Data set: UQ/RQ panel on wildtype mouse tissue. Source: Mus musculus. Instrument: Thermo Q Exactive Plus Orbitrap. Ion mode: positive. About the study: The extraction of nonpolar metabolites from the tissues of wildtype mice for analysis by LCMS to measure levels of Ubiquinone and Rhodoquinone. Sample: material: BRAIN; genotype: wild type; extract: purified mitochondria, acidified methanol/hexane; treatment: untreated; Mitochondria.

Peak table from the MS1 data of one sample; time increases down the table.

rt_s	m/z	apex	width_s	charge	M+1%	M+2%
292	820.721	2.8e4	3	-	-	-
293	615.576	6.3e4	7	-	-	-
293	859.699	5.5e4	20	-	-	-
293	931.775	4.9e4	4	-	-	-
293	736.662	3.7e4	6	-	-	-
293	660.491	3.7e4	55	-	-	-
293	653.508	3.3e4	3	-	-	-
293	973.746	3.2e4	10	-	-	-
293	979.768	3.0e4	4	-	-	-
293	879.606	2.8e4	12	-	-	-
293	880.624	2.7e4	9	-	-	-
293	880.754	2.6e4	10	-	-	-
293	601.456	2.3e4	2	-	-	-
293	686.413	8.3e4	5	-	-	-
293	843.695	8.0e4	6	-	-	-
293	895.736	8.0e4	9	1	87	-
293	717.554	6.6e4	10	1	36	36
293	870.729	4.9e4	7	-	-	-
293	885.730	4.8e4	5	-	-	-
293	732.512	4.2e4	5	-	-	-
293	702.537	4.1e4	10	-	-	-
293	923.759	4.0e4	5	-	-	-
293	635.463	3.6e4	9	-	-	-
293	659.482	3.4e4	4	-	-	-
293	731.662	3.3e4	4	1	34	-
293	745.595	3.3e4	5	-	-	-
293	687.402	2.8e4	4	-	-	-
294	792.691	8.9e4	2	-	-	-
294	663.367	6.1e4	5	-	-	-
294	653.647	3.0e4	4	-	-	-
294	733.538	2.6e4	7	-	-	-
294	671.603	2.5e4	7	-	-	-
294	854.580	2.4e4	12	-	-	-
294	910.742	8.8e4	3	-	-	-
294	881.685	6.6e4	10	1	83	-
294	751.516	6.3e4	5	-	-	-
294	802.678	4.1e4	7	-	-	-
294	763.692	3.4e4	7	-	-	-
294	838.566	2.9e4	4	-	-	-
295	762.697	6.9e4	4	1	47	-
295	804.716	4.0e4	6	-	-	-
295	663.277	3.2e4	5	-	-	-
296	789.621	7.0e4	19	-	-	-
296	865.631	6.6e4	3	-	-	-
296	866.633	6.1e4	3	-	-	-
296	699.603	4.0e4	5	-	-	-
296	923.637	3.4e4	7	-	-	-
296	906.703	3.3e4	3	-	-	-
296	817.460	9.0e4	39	1	40	-
296	631.617	7.8e4	6	-	-	-
296	819.587	7.6e4	4	-	-	-
296	793.596	6.3e4	3	-	-	-
296	893.715	5.4e4	3	-	-	-
296	874.710	4.9e4	7	-	-	-
296	807.562	4.6e4	23	-	-	-
296	841.689	4.2e4	6	-	-	-
296	776.560	4.1e4	15	-	-	-
296	796.547	4.1e4	6	-	-	-
296	748.537	3.5e4	17	-	-	-
296	744.565	2.6e4	5	-	-	-
296	697.650	2.4e4	26	-	-	-
296	657.597	2.4e4	6	-	-	-
296	746.553	2.4e4	6	-	-	-
296	655.379	2.4e4	56	-	-	-
297	899.707	5.7e4	7	-	-	-
297	629.598	5.3e4	7	-	-	-
297	868.718	4.8e4	14	-	-	-
297	875.700	4.0e4	6	-	-	-
297	708.662	3.9e4	17	-	-	-
297	676.475	3.6e4	2	-	-	-
297	642.509	3.0e4	7	-	-	-
297	791.553	2.7e4	6	-	-	-
297	983.846	2.5e4	4	-	-	-
298	736.678	3.6e4	3	-	-	-
298	753.515	3.6e4	34	-	-	-
298	873.670	3.2e4	5	-	-	-
298	797.679	2.6e4	3	-	-	-
298	604.526	1.0e5	10	-	-	-
298	652.638	9.8e4	20	1	48	-
298	686.641	7.4e4	4	1	55	-
298	605.521	4.9e4	14	-	-	-
298	713.635	3.4e4	7	-	-	-
298	713.451	3.0e4	4	-	-	-
298	774.254	2.6e4	2	-	-	-
299	864.272	6.5e4	3	-	-	-
299	816.680	5.7e4	4	-	-	-
299	866.270	4.4e4	4	1	56	-
299	821.616	3.4e4	5	-	-	-
299	768.114	2.5e4	4	-	-	-
299	836.693	7.4e4	4	-	-	-
299	871.738	5.0e4	9	-	-	-
299	785.681	5.0e4	13	-	-	-
300	718.663	8.3e4	6	-	-	-
300	782.673	4.8e4	20	-	-	-
300	642.505	3.6e4	7	1	41	-
300	667.637	3.0e4	6	-	-	-
301	752.644	9.7e4	6	1	53	-
301	849.676	9.0e4	4	-	-	-
301	877.731	9.0e4	7	-	-	-
301	778.665	8.8e4	3	1	55	-
301	857.695	7.1e4	6	-	-	-
301	825.691	7.0e4	2	-	-	-
301	844.721	6.2e4	11	-	-	-
301	757.604	5.7e4	6	-	-	-
301	977.726	5.2e4	9	-	-	-
301	664.647	5.0e4	25	-	-	-
301	754.657	4.0e4	8	-	-	-
301	758.594	3.8e4	7	-	-	-
301	776.714	3.8e4	6	1	67	-
301	803.679	3.5e4	7	-	-	-
301	680.586	2.9e4	4	1	58	-
301	864.758	2.5e4	7	-	-	-
301	765.704	2.4e4	15	-	-	-
301	653.507	2.3e4	6	-	-	-
301	891.700	8.9e4	10	-	-	-
301	726.628	8.6e4	6	-	-	-
301	826.695	7.1e4	10	-	-	-
301	865.688	6.4e4	6	-	-	-
301	640.584	6.3e4	4	-	-	-
301	866.680	6.3e4	4	-	-	-
301	692.658	5.5e4	14	-	-	-
301	860.742	5.4e4	6	-	-	-
301	731.575	5.3e4	2	-	-	-
301	678.639	5.3e4	7	1	45	-
301	688.522	5.2e4	290	-	-	-
301	736.685	5.1e4	9	1	52	-
301	764.719	4.5e4	17	1	57	-
301	974.788	4.0e4	10	-	-	-
301	679.485	3.8e4	23	-	-	-
301	988.793	3.4e4	16	-	-	-
301	720.672	3.0e4	12	-	-	-
301	750.707	3.0e4	9	1	64	-
301	978.229	3.0e4	6	2	166	-
301	710.661	2.9e4	19	-	-	-
301	979.770	2.9e4	7	-	-	-
301	809.617	2.9e4	4	-	-	-
301	724.657	2.5e4	7	-	-	-
302	823.649	7.1e4	8	-	-	-
302	806.573	6.5e4	14	-	-	-
302	824.675	5.3e4	4	-	-	-
302	808.687	4.9e4	4	-	-	-
302	882.728	4.9e4	7	-	-	-
302	696.655	4.7e4	44	-	-	-
302	801.674	4.3e4	10	-	-	-
302	957.763	4.1e4	4	-	-	-
302	888.680	4.1e4	2	-	-	-
302	889.673	3.5e4	4	-	-	-
302	655.487	3.1e4	3	-	-	-
302	750.691	3.0e4	5	-	-	-
302	661.501	2.9e4	15	-	-	-
302	797.136	2.8e4	5	-	-	-
302	819.718	2.6e4	11	-	-	-
302	631.113	8.8e4	4	1	65	49
302	950.809	7.0e4	16	-	-	-
302	924.786	6.2e4	17	-	-	-
302	956.216	3.5e4	6	-	-	-
302	689.516	2.7e4	44	-	-	-
302	983.817	2.7e4	4	-	-	-
302	607.393	2.4e4	6	-	-	-
302	731.423	2.4e4	49	-	-	-
302	846.741	2.4e4	6	-	-	-
303	642.605	9.6e4	4	1	48	-
303	741.525	8.2e4	4	-	-	-
303	615.625	7.4e4	25	-	-	-
303	920.743	6.7e4	6	1	83	-
303	740.525	4.9e4	4	-	-	-
303	693.674	3.7e4	2	-	-	-
303	976.807	3.6e4	8	-	-	-
303	801.482	3.6e4	6	1	47	-
303	973.766	3.1e4	8	-	-	-
303	648.856	3.0e4	4	-	-	-
303	802.689	2.9e4	14	-	-	-
303	654.639	2.9e4	12	-	-	-
303	800.484	2.6e4	6	-	-	-
304	728.569	9.5e4	4	1	37	-
304	742.521	7.7e4	5	-	-	-
304	820.727	7.1e4	4	-	-	-
304	907.769	5.0e4	6	1	82	-
304	848.630	3.5e4	5	-	-	-
304	821.741	3.4e4	6	-	-	-
304	826.154	3.1e4	6	-	-	-
304	626.595	3.0e4	12	-	-	-
304	648.405	2.6e4	4	-	-	-
304	735.699	2.5e4	9	-	-	-
304	799.484	2.5e4	4	-	-	-
304	917.712	1.0e5	13	-	-	-
304	789.616	4.3e4	25	-	-	-
304	762.570	4.3e4	9	-	-	-
304	796.536	3.7e4	4	-	-	-
304	855.720	3.6e4	14	-	-	-
304	600.612	3.4e4	42	1	56	-
304	822.613	3.0e4	4	-	-	-
304	863.607	2.9e4	7	-	-	-
304	734.699	2.7e4	22	-	-	-
304	676.652	2.6e4	6	-	-	-
305	836.706	7.9e4	6	1	51	-
305	941.737	6.8e4	4	-	-	-
305	784.677	5.6e4	6	-	-	-
305	915.721	4.9e4	4	-	-	-
305	658.506	3.3e4	36	-	-	-
305	669.629	3.2e4	17	-	-	-
305	977.740	2.5e4	3	-	-	-
305	656.522	2.4e4	12	-	-	-
305	602.587	2.3e4	9	-	-	-
305	775.446	2.3e4	15	-	-	-
306	869.721	1.1e5	10	-	-	-
306	944.741	9.4e4	4	-	-	-
306	901.724	8.7e4	25	-	-	-
306	686.400	8.6e4	89	-	-	-
306	951.697	8.6e4	6	-	-	-
306	857.687	8.4e4	5	-	-	-
306	897.743	8.2e4	14	-	-	-
306	958.814	7.1e4	10	-	-	-
306	843.708	7.0e4	12	-	-	-
306	952.716	5.8e4	4	-	-	-
306	732.675	4.0e4	6	-	-	-
306	855.181	2.8e4	6	-	-	-
306	831.695	2.6e4	14	-	-	-
306	980.786	2.5e4	6	-	-	-
306	925.686	9.0e4	5	-	-	-
306	933.775	6.6e4	3	-	-	-
306	942.754	5.6e4	8	-	-	-
306	881.751	3.9e4	8	-	-	-
306	733.680	3.2e4	5	-	-	-
306	987.790	3.1e4	9	-	-	-
307	948.785	8.6e4	26	1	60	-
307	858.704	6.6e4	2	-	-	-
307	644.602	5.8e4	6	1	53	-
307	672.527	5.0e4	289	-	-	-
307	884.198	2.5e4	6	-	-	-
307	975.764	2.4e4	3	-	-	-
307	634.455	7.6e4	297	-	-	-
307	956.788	6.2e4	10	-	-	-
307	706.512	2.8e4	4	-	-	-
307	790.720	2.3e4	9	-	-	-
307	646.614	2.3e4	9	-	-	-
308	814.677	1.0e5	10	1	60	-
308	834.698	4.8e4	4	-	-	-
308	806.717	3.4e4	16	-	-	-
308	799.666	3.1e4	3	-	-	-
308	984.828	2.3e4	7	-	-	-
309	876.733	9.1e4	9	-	-	-
309	770.659	6.1e4	6	-	-	-
309	908.697	6.0e4	4	-	-	-
309	882.685	4.1e4	3	-	-	-
309	782.690	3.2e4	6	-	-	-
309	835.581	2.7e4	14	-	-	-
309	698.560	6.2e4	3	-	-	-
309	961.761	4.0e4	6	-	-	-
309	810.566	3.3e4	21	-	-	-
309	706.519	2.7e4	6	-	-	-
309	700.555	2.4e4	16	-	-	-
309	620.595	2.3e4	4	-	-	-
310	907.705	7.2e4	3	-	-	-
310	792.691	6.1e4	4	-	-	-
310	766.668	4.3e4	4	-	-	-
310	849.660	3.6e4	4	-	-	-
310	722.669	2.7e4	12	1	60	-
310	786.605	6.4e4	11	-	-	-
310	957.798	3.9e4	3	-	-	-
310	816.679	3.8e4	15	-	-	-
310	785.635	3.5e4	4	-	-	-
310	706.675	3.0e4	12	-	-	-
310	913.221	2.4e4	6	-	-	-
311	838.671	8.8e4	4	-	-	-
311	780.684	5.5e4	10	1	51	-
311	955.763	5.1e4	6	-	-	-
311	641.589	3.7e4	14	-	-	-
311	705.508	3.4e4	7	-	-	-
311	755.679	3.3e4	11	-	-	-
311	783.674	2.8e4	6	-	-	-
312	858.718	9.7e4	6	1	61	-
312	889.689	8.9e4	4	1	76	-
312	688.644	5.7e4	4	1	59	-
312	942.772	5.6e4	6	-	-	-
312	806.706	3.9e4	6	1	73	-
312	863.632	3.9e4	6	-	-	-
312	833.722	3.1e4	5	-	-	-
312	746.564	2.8e4	24	-	-	-
312	749.549	2.6e4	36	-	-	-
312	981.782	2.4e4	10	-	-	-
312	862.761	1.0e5	6	-	-	-
312	841.694	9.6e4	6	1	71	-
312	832.708	5.7e4	4	-	-	-
312	834.710	5.2e4	5	-	-	-
312	936.749	4.5e4	5	-	-	-
312	754.669	4.1e4	15	-	-	-
312	863.752	3.9e4	6	-	-	-
312	748.701	2.7e4	8	-	-	-
312	857.706	2.3e4	2	-	-	-
313	644.627	8.7e4	6	-	-	-
313	645.641	4.4e4	3	-	-	-
313	744.574	4.1e4	7	-	-	-
313	669.430	3.6e4	10	-	-	-
313	750.732	2.9e4	6	-	-	-
313	848.618	2.5e4	5	-	-	-
314	889.760	9.1e4	3	-	-	-
314	798.689	3.3e4	15	-	-	-
314	787.593	3.2e4	5	-	-	-
314	634.639	2.7e4	5	-	-	-
314	874.774	2.6e4	9	-	-	-
314	802.702	2.5e4	12	-	-	-
314	624.633	5.2e4	6	-	-	-
314	836.747	4.2e4	10	-	-	-
314	746.687	2.3e4	4	1	72	-
315	826.672	9.3e4	6	-	-	-
315	801.674	4.2e4	6	-	-	-
315	957.782	4.0e4	6	-	-	-
315	972.779	3.4e4	5	-	-	-
315	713.653	3.3e4	6	-	-	-
315	678.680	3.0e4	11	-	-	-
315	791.550	2.8e4	7	-	-	-
315	971.259	2.3e4	6	-	-	-
315	940.760	8.3e4	3	-	-	-
315	941.741	7.6e4	7	-	-	-
315	952.812	3.6e4	7	-	-	-
315	787.611	3.1e4	9	-	-	-
315	808.713	2.9e4	20	-	-	-
315	778.733	2.6e4	10	-	-	-
315	822.735	2.5e4	6	-	-	-
315	823.619	2.4e4	4	-	-	-
316	658.613	4.5e4	6	1	67	-
316	992.764	4.0e4	6	-	-	-
316	874.763	3.3e4	24	-	-	-
317	820.725	4.5e4	4	1	60	-
317	782.693	2.8e4	3	-	-	-
317	963.773	2.7e4	9	-	-	-
317	973.768	2.7e4	15	-	-	-
317	697.665	2.4e4	10	-	-	-
317	799.645	8.9e4	7	-	-	-
317	800.659	8.5e4	10	-	-	-
317	916.741	6.1e4	3	-	-	-
317	954.729	6.1e4	5	1	93	-
317	859.711	3.8e4	4	-	-	-
317	734.566	3.6e4	74	-	-	-
317	964.773	3.5e4	4	-	-	-
317	822.754	3.2e4	3	-	-	-
317	808.554	2.3e4	7	-	-	-
318	898.757	7.9e4	14	1	56	-
318	960.828	7.5e4	9	1	64	31
318	732.544	6.5e4	11	1	44	-
318	956.769	4.2e4	7	-	-	-
318	669.424	3.9e4	89	-	-	-
318	687.396	3.5e4	11	-	-	-
318	948.765	3.3e4	8	-	-	-
318	806.728	2.7e4	2	1	62	-
318	690.521	2.6e4	39	-	-	-
318	646.623	2.5e4	12	-	-	-
318	708.688	2.5e4	9	-	-	-
318	996.795	2.4e4	7	1	51	-
318	773.627	8.4e4	5	-	-	-
318	838.722	8.4e4	5	-	-	-
318	946.760	6.4e4	15	-	-	-
318	926.747	5.7e4	9	-	-	-
318	843.689	5.2e4	4	1	50	-
318	796.534	5.1e4	11	-	-	-
318	615.502	4.9e4	8	-	-	-
318	972.767	3.8e4	10	-	-	-
318	807.573	3.8e4	7	-	-	-
318	840.726	3.8e4	4	-	-	-
318	643.368	3.7e4	84	1	27	-
318	952.780	3.7e4	3	-	-	-
318	963.762	2.7e4	10	-	-	-
319	813.709	7.5e4	7	-	-	-
319	901.695	6.9e4	6	-	-	-
319	925.742	5.5e4	5	-	-	-
319	924.772	5.2e4	10	-	-	-
319	774.607	4.3e4	6	-	-	-
319	845.731	4.2e4	17	-	-	-
319	966.808	4.2e4	4	-	-	-
319	645.620	3.5e4	4	-	-	-
319	857.764	2.8e4	10	-	-	-
319	710.496	2.3e4	7	-	-	-
319	790.580	2.3e4	18	-	-	-
320	942.764	6.7e4	10	-	-	-
320	943.749	5.8e4	11	-	-	-
320	634.631	3.9e4	7	-	-	-
320	702.661	2.8e4	5	1	65	37
320	783.695	2.6e4	19	-	-	-
320	852.702	2.3e4	3	-	-	-
320	655.600	4.2e4	6	-	-	-
320	611.616	3.9e4	4	-	-	-
320	848.275	2.5e4	4	1	79	76
320	949.677	2.3e4	6	-	-	-
321	945.750	6.9e4	10	-	-	-
321	958.813	4.0e4	5	1	61	-
322	666.697	8.1e4	7	1	45	-
322	940.289	3.3e4	4	1	67	-
322	604.514	2.7e4	5	-	-	-
322	806.740	2.4e4	12	-	-	-
322	935.719	9.2e4	6	1	71	-
322	680.657	4.6e4	14	-	-	-
322	658.650	4.2e4	5	-	-	-
322	938.287	4.1e4	4	-	-	-
322	819.599	3.2e4	4	-	-	-
322	658.520	3.0e4	4	-	-	-
322	820.589	2.7e4	9	-	-	-
322	720.683	2.5e4	8	-	-	-
323	814.678	7.9e4	12	-	-	-
323	676.663	6.6e4	8	1	53	-
